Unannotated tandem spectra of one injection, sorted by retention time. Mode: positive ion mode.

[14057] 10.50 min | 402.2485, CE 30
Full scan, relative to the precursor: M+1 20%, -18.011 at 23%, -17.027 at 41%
55.9818	100
68.5923	98
91.4605	91
193.9976	90
138.5620	90
112.7451	88
162.0943	84
135.6478	71

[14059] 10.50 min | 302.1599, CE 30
124.3788	100
149.1115	94

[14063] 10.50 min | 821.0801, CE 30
184.0733	100
185.0765	4
86.0963	3
124.9996	2

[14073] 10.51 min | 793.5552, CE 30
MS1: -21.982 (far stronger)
184.0731	100
146.9816	21
610.4880	14
86.0962	8
734.4790	7
588.5070	5
793.5512	5
609.4836	5
124.9996	2
733.4745	2
587.5071	1
147.9848	1

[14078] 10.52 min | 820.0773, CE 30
184.0733	100
86.0962	3
124.9996	2

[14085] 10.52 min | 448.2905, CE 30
88.1118	100
339.3310	66
327.4062	63
261.7342	61
55.9424	58

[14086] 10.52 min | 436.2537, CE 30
149.0234	100
63.0960	70
218.4843	69
160.2350	69

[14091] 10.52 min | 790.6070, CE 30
184.0731	100
649.5212	24
365.3043	9
650.5190	5
105.0705	5
95.0856	5
732.5532	5
363.2917	4
86.0963	3
107.0852	3
121.1009	3
328.2658	3
109.1010	3
131.0854	3
185.0766	3
93.0699	2
91.0542	2
133.1009	2
255.2058	2
82.9690	2

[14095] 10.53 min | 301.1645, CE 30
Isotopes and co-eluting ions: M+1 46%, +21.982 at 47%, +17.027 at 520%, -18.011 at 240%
99.0429	100
110.2489	100
70.9464	89
62.4872	83
77.9614	82
84.2232	81

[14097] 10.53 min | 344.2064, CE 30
51.6703	100
60.2606	100
100.4455	90
131.1362	89
218.6051	88
336.0594	85
102.1264	81

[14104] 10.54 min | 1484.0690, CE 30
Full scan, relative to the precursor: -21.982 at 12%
184.0731	100
808.5812	7
175.3471	4
238.7025	3

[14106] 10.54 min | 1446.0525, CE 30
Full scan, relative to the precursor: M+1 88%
184.0730	100
770.5781	10
578.1032	3
682.3455	3
531.0344	2
151.9382	2
308.8100	2
153.1001	2

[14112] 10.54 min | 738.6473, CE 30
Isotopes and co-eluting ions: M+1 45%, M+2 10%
184.0731	100
86.0962	2
597.4852	2
124.9997	1

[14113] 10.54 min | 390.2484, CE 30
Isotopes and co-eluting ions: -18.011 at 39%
149.0233	100
87.6530	22
172.3226	17
167.8381	16
136.6856	15
149.8305	15
51.1723	13
97.1915	13

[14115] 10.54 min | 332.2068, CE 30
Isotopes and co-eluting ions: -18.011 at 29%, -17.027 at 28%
94.0774	100
179.7898	96
52.9250	94
82.9920	89
174.0950	89
91.1217	86
88.9454	82

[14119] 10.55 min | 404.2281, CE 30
113.1212	100
164.9699	85
186.8776	82
295.2062	78
90.9877	76
59.9415	72

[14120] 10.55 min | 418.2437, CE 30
87.3685	100
154.0775	83
58.5308	83
74.5292	82

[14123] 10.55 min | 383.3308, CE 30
383.3302	100
189.5172	39
196.6077	28
159.7552	26
95.3152	26
72.0223	25

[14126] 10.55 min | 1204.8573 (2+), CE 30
184.0739	100
243.7144	35
447.1055	32
550.5681	31
251.6853	30
1165.4883	29
355.5326	29

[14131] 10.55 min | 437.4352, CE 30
249.7535	100
69.8854	85
280.1260	83

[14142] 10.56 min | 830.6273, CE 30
647.5002	100
146.9816	92
184.0729	55
771.4929	42
625.5172	24
648.5077	10
185.0773	9
647.3599	4
629.3930	3

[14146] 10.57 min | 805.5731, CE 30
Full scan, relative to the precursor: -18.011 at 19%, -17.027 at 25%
184.0732	100
589.5147	34
146.9824	24
622.4909	17
86.0969	11
663.9022	7
149.1333	6
153.0249	6

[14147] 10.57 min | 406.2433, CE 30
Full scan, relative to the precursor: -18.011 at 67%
348.2992	100
143.9714	90
198.8295	82
260.1396	80
62.0788	80
71.0253	80

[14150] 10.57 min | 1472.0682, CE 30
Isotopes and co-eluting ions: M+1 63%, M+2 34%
184.0731	100
185.0772	6
159.9801	3
770.5836	3
298.1522	3
733.5636	3

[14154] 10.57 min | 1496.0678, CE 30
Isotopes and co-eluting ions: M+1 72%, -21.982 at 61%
184.0731	100
1400.9818	6
159.7988	6
155.0324	5
468.6713	5

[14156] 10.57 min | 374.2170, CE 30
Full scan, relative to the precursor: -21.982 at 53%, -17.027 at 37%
85.1529	100
131.6275	98
149.1262	95
106.3634	93
106.0705	92
122.7413	87
87.9618	86

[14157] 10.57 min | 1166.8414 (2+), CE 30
184.0729	100
792.5565	25
609.4825	19
733.4755	11
502.3227	9
793.5449	9
610.4955	9
629.4805	7
170.9182	6

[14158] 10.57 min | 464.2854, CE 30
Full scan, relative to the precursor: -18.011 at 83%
79.4644	100
79.5417	99
69.5164	97
111.7054	90
69.1014	84
63.4618	81
76.7122	81
184.3340	81
117.8702	75

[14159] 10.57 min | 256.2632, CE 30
256.2643	100
95.1389	18
53.1042	17

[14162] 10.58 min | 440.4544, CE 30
111.1164	100
97.1011	94
71.0852	71
57.0697	60
83.0855	48
276.7832	44
85.1011	43
179.2067	42

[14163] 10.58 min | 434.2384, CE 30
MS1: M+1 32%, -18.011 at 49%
70.1393	100
131.7931	96
59.5883	91
74.2433	87
57.5525	87

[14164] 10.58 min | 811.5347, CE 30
184.0732	100
185.0765	30
186.0776	15
86.0963	5
124.9997	2
104.1065	1
626.5147	1

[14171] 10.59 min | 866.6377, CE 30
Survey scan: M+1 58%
184.0729	100
140.5258	8
229.6336	8
140.4719	8
107.9156	7
138.9909	6

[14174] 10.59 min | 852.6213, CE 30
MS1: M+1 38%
184.0733	100
502.3308	9
794.5547	6
552.3315	6
101.0606	5

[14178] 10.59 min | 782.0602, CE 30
184.0732	100
86.0962	3
124.9996	2
212.1041	2
612.5046	2
146.9814	1

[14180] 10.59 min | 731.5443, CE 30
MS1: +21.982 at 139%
184.0733	100
86.0962	2
124.9995	1

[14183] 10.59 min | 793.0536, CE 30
146.9816	100
609.4850	68
733.4778	31
610.4883	29
587.5029	25
86.0963	24
184.0731	15
734.4805	14
588.5055	10
465.2392	4
95.0853	4
135.1168	2
109.1010	2
147.9854	2
453.2336	2
121.1011	1
123.1166	1
83.0852	1
97.1007	1
137.1322	1
490.3283	1
87.0998	1

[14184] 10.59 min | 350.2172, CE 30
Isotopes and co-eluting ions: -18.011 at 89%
99.7200	100
51.5118	97
80.0906	94
180.0856	86
83.3269	86
192.1194	84
81.5460	78

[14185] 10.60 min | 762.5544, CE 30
184.0732	100
146.9822	14
86.0965	14
702.5587	10
101.1061	9
547.4578	8

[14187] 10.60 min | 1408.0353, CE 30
184.0732	100
450.5459	25

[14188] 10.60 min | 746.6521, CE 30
184.0731	100
185.0768	20
186.0788	12
133.0863	9
138.1429	8
390.0576	8

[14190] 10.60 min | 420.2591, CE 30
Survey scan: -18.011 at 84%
147.5405	100
50.3381	99
109.6808	94
102.1162	93
75.7583	86
67.8245	85
337.8096	84

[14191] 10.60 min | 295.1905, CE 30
127.9312	100
50.2519	91
170.4230	89
96.2652	88
59.4939	84
111.9077	80

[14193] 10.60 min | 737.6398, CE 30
184.0732	100
86.0962	3
124.9997	1

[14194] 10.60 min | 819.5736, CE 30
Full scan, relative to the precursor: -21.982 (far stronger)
184.0732	100
86.0962	4
124.9997	2

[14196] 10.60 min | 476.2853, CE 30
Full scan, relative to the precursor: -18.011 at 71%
213.3296	100
178.4718	89
474.7717	87

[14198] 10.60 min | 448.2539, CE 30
197.4432	100
124.3368	95
380.0004	83
58.3484	83
59.5783	79
73.2912	75

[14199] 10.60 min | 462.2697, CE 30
223.2746	100
223.7450	100
183.9500	97
115.1527	88
91.0087	85

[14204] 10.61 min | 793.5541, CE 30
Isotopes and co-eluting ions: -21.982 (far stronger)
184.0732	100
146.9816	14
610.4874	10
86.0962	7
734.4814	5
793.5528	4
609.4854	4
588.5063	3
124.9996	2
587.4994	1
733.4741	1

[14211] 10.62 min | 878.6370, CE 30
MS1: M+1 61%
184.0731	100
548.2347	6
552.3193	5
387.3722	5
115.8625	4

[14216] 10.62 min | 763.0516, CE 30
184.0731	100
146.9823	23
579.5743	13
86.0965	10
703.5681	7
581.7231	7
645.1686	6
142.0685	6

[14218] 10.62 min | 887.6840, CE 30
184.0730	100
770.5699	10
502.3326	8
301.0110	6
490.3354	6
300.0151	6
230.1670	5
653.0865	4

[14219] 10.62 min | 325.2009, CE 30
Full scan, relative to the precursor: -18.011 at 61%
81.4173	100
95.8829	96
304.0211	92
141.8094	91
64.4858	89
107.2766	88

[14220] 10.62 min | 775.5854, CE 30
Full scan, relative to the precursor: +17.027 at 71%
184.0732	100
185.0762	48
186.0785	46
187.0809	24
86.0963	15
309.2885	11
230.9165	11

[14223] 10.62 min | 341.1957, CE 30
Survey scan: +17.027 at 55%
55.9238	100
298.8480	96
222.9311	91
305.1755	84

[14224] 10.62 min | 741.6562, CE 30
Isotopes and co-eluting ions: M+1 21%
184.0731	100
185.0766	35
186.0779	30
600.5082	28
95.0852	5
187.0805	5
453.7304	4

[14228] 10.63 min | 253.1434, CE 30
121.8505	100
193.8941	91
126.8008	89
54.5601	76
126.8817	67

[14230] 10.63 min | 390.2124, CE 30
149.0231	100
218.1927	19
122.8563	17
71.0856	16
147.1640	16

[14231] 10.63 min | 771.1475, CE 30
184.0733	100
185.0765	4
86.0962	3
124.9996	2

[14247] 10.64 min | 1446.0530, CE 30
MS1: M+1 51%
184.0733	100
468.4806	9
432.6178	7

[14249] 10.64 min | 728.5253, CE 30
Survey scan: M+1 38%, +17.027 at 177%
587.5076	100
503.6255	21
214.2513	19
164.3427	19
148.9562	17
237.4367	15

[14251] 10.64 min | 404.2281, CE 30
319.9577	100
157.6481	99
57.2410	98
199.4967	98
57.1433	96
205.4067	92
77.1993	84
86.7971	84
229.6782	78

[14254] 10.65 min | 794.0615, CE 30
184.0733	100
86.0962	3
146.9815	2
610.4873	2
124.9996	1

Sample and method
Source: Caenorhabditis elegans
Acquired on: Thermo Orbitrap ID-X Tribrid
Study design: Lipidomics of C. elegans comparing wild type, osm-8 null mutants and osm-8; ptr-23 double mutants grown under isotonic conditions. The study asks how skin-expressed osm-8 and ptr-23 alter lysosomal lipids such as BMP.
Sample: method: positive mode lipidomics, C18; medium: NGM plates with OP50, 51 mM NaCl; time: day 1 adult; material: whole worms (day 1 adults); genotype: wild type
Study: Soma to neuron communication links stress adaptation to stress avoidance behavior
